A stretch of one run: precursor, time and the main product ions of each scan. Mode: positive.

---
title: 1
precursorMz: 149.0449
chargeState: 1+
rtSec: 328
peak_mz: [91.0577, 121.0285, 149.0449, 73.0473, 93.0702, 93.0370, 65.0393, 75.0266, 107.0860, 121.1012, 121.0388]
height: [100, 90, 82, 65, 58, 39, 37, 36, 33, 32, 31]

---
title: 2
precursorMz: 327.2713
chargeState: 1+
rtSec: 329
peak_mz: [95.0163, 233.0361, 153.0699, 77.0059, 251.0468, 152.0620, 95.0494, 327.2687, 228.0933, 229.1017, 215.0253, 171.0803, 95.0859, 69.0704, 53.0392, 81.0703, 67.0547, 113.0266, 199.1122, 118.0321, 105.0449, 83.0859, 123.1176, 131.0526, 55.0549, 109.1014, 111.1176, 309.2568]
height: [100, 38, 25, 20, 18, 16, 13, 9, 7, 7, 6, 5, 5, 4, 4, 4, 4, 4, 3, 3, 3, 3, 2, 2, 2, 2, 2, 2]

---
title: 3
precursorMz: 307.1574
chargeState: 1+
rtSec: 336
peak_mz: [229.0014, 214.9857, 213.0065, 247.0119, 197.0117, 232.9964, 257.0324, 198.9908, 225.0429, 241.0376, 239.0583, 307.1582, 255.0531, 230.9807, 248.9918, 267.0895, 210.9909, 275.0430, 283.0844, 231.0179, 217.0012]
height: [100, 49, 35, 23, 22, 21, 21, 16, 14, 13, 12, 12, 12, 8, 7, 4, 4, 4, 4, 3, 3]

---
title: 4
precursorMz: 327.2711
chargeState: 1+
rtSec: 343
peak_mz: [95.0163, 77.0059, 327.2725, 113.0268, 118.0320, 81.0705, 69.0705, 95.0859, 67.0549, 83.0860, 97.1011, 109.0319, 109.1012, 71.0862]
height: [100, 21, 12, 4, 4, 4, 4, 3, 3, 3, 3, 2, 2, 2]

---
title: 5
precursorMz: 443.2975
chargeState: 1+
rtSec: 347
peak_mz: [443.2924, 385.2917, 191.0726, 185.0293, 303.3437, 74.0971, 426.2548, 78.9136, 262.8647, 56.0531, 94.9162]
height: [100, 20, 18, 11, 8, 8, 8, 8, 8, 7, 7]

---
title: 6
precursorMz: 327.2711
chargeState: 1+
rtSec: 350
peak_mz: [95.0163, 77.0058, 327.2704, 131.0521, 113.0267, 89.0601, 118.0320, 81.0705, 95.0860, 69.0704, 117.0368, 57.0705, 67.0547, 97.1016, 83.0860, 145.0676, 219.8822, 71.0860]
height: [100, 21, 15, 5, 4, 4, 4, 4, 4, 3, 3, 3, 2, 2, 2, 2, 2, 2]

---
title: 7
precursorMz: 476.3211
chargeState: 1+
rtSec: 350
peak_mz: [74.0970, 57.0705, 251.0461, 252.0496, 364.1739, 308.1107, 307.1097, 121.0163, 60.9673]
height: [100, 15, 11, 7, 7, 6, 4, 3, 2]

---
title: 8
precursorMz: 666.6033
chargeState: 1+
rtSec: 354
peak_mz: [171.0139, 155.0190, 391.3050, 153.0037, 156.9981]
height: [100, 25, 10, 7, 2]

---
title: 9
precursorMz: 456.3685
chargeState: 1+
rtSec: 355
peak_mz: [171.0139, 197.0660, 155.0190, 74.0972, 153.0032, 181.0709, 179.0546, 303.3456, 303.3112, 433.3545, 325.1479, 98.9973]
height: [100, 33, 19, 10, 9, 4, 4, 4, 4, 3, 2, 2]

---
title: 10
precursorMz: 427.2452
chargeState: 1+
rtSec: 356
peak_mz: [427.2438, 218.8595, 153.0886, 303.3282, 315.1556, 301.1035, 74.0969, 68.0727, 78.0721, 141.0324]
height: [100, 25, 9, 7, 6, 6, 5, 5, 4, 4]

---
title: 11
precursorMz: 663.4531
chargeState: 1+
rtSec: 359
peak_mz: [495.2653, 439.2028, 383.1402, 327.0775, 551.3276, 57.0705, 607.3888, 55.0281, 251.0466, 147.1165]
height: [100, 64, 49, 41, 41, 26, 9, 4, 3, 2]

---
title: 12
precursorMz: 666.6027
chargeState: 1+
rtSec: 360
peak_mz: [171.0138, 155.0189, 391.3057, 153.0031, 643.5848]
height: [100, 22, 11, 9, 2]

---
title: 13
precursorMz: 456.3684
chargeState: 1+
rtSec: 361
peak_mz: [171.0139, 197.0658, 155.0188, 153.0034, 179.0547, 74.0968, 220.9660, 433.3541, 220.9402, 181.0700, 391.3044, 137.0085, 303.3383]
height: [100, 29, 18, 10, 5, 5, 4, 3, 3, 3, 3, 2, 2]

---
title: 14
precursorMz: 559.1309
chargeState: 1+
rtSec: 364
peak_mz: [559.1311, 303.3123, 303.3469, 341.2764]
height: [100, 5, 4, 3]

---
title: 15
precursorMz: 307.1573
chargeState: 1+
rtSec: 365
peak_mz: [229.0015, 214.9853, 213.0069, 232.9965, 257.0338, 247.0119, 197.0114, 198.9907, 241.0380, 255.0538, 225.0423, 307.1580, 230.9799, 239.0580, 248.9910, 275.0403, 199.9679, 52.0483, 137.1445, 75.9299]
height: [100, 58, 31, 27, 27, 25, 20, 16, 16, 15, 14, 13, 8, 8, 7, 6, 5, 5, 5, 5]

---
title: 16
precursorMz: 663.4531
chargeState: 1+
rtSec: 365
peak_mz: [495.2652, 439.2028, 383.1401, 327.0776, 551.3277, 57.0705, 607.3894, 55.0279, 251.0465]
height: [100, 64, 46, 37, 36, 22, 8, 3, 3]

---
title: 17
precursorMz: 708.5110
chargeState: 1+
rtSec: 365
peak_mz: [495.2653, 439.2029, 551.3279, 383.1404, 607.3907, 327.0778, 57.0705, 663.4531, 55.0278, 251.0466]
height: [100, 61, 55, 40, 34, 21, 16, 9, 3, 2]

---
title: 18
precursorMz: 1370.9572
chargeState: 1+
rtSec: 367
peak_mz: [495.2655, 439.2029, 607.3906, 551.3278, 663.4540, 383.1403, 327.0777, 495.3500]
height: [100, 58, 53, 48, 34, 32, 13, 3]

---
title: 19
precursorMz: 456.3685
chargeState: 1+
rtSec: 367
peak_mz: [171.0139, 197.0660, 155.0190, 153.0035, 179.0546, 303.3104, 433.3497, 181.0697, 391.3027, 74.0966, 307.0409, 352.2643]
height: [100, 37, 21, 10, 6, 6, 4, 3, 2, 2, 2, 2]

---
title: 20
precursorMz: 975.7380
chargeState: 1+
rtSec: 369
peak_mz: [975.7383, 601.3835, 657.4451, 545.3214, 147.1172, 713.5087, 675.4560, 303.3127, 469.2910, 487.3002, 619.3967, 217.0077, 235.0186, 309.0322, 646.9059, 639.4412, 807.5186, 884.6502, 421.1611, 353.9769]
height: [100, 23, 20, 13, 7, 6, 5, 2, 2, 2, 2, 1, 1, 1, 1, 1, 1, 1, 1, 1]

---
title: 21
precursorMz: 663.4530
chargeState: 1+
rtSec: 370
peak_mz: [495.2652, 439.2029, 383.1402, 327.0777, 551.3279, 57.0705, 607.3911, 55.0281, 251.0466]
height: [100, 64, 50, 38, 37, 22, 8, 4, 3]

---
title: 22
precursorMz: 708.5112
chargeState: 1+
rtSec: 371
peak_mz: [495.2654, 439.2029, 551.3279, 383.1403, 607.3909, 327.0778, 57.0706, 663.4528, 55.0277]
height: [100, 65, 55, 45, 34, 25, 16, 7, 3]

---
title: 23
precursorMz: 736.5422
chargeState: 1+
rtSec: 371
peak_mz: [74.0970, 57.0705, 495.2653, 439.2029, 551.3280, 383.1402, 607.3907, 327.0777]
height: [100, 14, 10, 6, 6, 4, 4, 2]

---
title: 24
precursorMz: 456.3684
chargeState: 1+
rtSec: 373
peak_mz: [171.0139, 197.0658, 155.0189, 153.0036, 179.0551, 433.3535, 303.3264, 181.0708]
height: [100, 29, 20, 8, 6, 4, 3, 2]

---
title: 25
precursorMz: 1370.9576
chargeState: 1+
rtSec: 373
peak_mz: [495.2659, 551.3280, 439.2036, 607.3907, 663.4544, 383.1402, 327.0768, 219.2439, 219.2699, 551.2360, 303.3412, 303.3049, 149.0595, 210.8004, 302.8267, 440.4312, 239.9596]
height: [100, 56, 56, 55, 41, 26, 11, 8, 4, 4, 3, 3, 3, 2, 2, 2, 2]

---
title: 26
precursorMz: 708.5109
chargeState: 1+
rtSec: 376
peak_mz: [495.2654, 439.2028, 551.3279, 383.1403, 607.3906, 327.0777, 57.0705, 663.4530, 55.0280, 219.0089]
height: [100, 64, 62, 44, 36, 22, 18, 8, 4, 3]

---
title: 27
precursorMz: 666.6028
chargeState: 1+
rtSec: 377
peak_mz: [171.0138, 155.0189, 391.3048, 153.0034, 156.9983]
height: [100, 23, 10, 8, 2]

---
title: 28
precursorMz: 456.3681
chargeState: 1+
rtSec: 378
peak_mz: [171.0139, 197.0658, 155.0188, 153.0034, 179.0553, 433.3526, 456.3665, 303.3350, 196.1193]
height: [100, 34, 22, 12, 5, 4, 2, 2, 2]

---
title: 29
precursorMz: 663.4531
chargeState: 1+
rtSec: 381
peak_mz: [495.2655, 439.2030, 383.1401, 551.3278, 327.0779, 57.0705, 607.3910, 55.0279, 251.0482, 663.4531]
height: [100, 66, 45, 40, 36, 22, 7, 3, 2, 2]

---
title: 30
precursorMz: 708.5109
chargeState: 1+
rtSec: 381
peak_mz: [495.2655, 551.3278, 439.2028, 383.1411, 607.3906, 327.0777, 57.0706, 663.4520, 303.3305, 55.0283, 383.0896, 612.0313]
height: [100, 58, 56, 33, 33, 19, 15, 8, 3, 3, 3, 2]

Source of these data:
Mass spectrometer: Q Exactive HF
Preparation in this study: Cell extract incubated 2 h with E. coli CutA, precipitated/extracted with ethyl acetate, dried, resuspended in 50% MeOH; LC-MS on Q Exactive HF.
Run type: pooled QC
Project: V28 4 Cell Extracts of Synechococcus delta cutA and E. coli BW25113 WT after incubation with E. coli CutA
